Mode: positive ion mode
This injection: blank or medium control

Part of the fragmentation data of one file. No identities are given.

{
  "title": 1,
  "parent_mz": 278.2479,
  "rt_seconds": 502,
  "mz": [278.2479],
  "intensity": [100]
}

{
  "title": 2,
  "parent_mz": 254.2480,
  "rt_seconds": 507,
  "mz": [254.2481],
  "intensity": [100]
}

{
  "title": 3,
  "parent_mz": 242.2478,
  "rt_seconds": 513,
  "mz": [242.2478],
  "intensity": [100]
}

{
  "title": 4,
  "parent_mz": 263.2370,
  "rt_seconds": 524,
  "mz": [263.2368],
  "intensity": [100]
}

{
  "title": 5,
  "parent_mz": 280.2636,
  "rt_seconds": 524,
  "mz": [280.2635],
  "intensity": [100]
}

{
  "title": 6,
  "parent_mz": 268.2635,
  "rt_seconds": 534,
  "mz": [268.2635],
  "intensity": [100]
}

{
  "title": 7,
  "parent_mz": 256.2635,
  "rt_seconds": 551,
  "mz": [256.2636],
  "intensity": [100]
}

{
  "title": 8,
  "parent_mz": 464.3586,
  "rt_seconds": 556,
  "mz": [464.3583],
  "intensity": [100]
}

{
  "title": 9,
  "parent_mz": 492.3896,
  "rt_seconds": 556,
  "mz": [492.3893],
  "intensity": [100]
}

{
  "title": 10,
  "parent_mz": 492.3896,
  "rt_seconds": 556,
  "mz": [492.3884, 171.1379, 159.1829, 96.9456, 96.9401, 88.0992, 61.9403, 51.9166],
  "intensity": [57, 100, 37, 83, 42, 38, 34, 37]
}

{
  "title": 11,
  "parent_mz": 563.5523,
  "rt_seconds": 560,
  "mz": [563.5526],
  "intensity": [100]
}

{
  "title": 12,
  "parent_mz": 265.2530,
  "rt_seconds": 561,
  "mz": [265.2533],
  "intensity": [100]
}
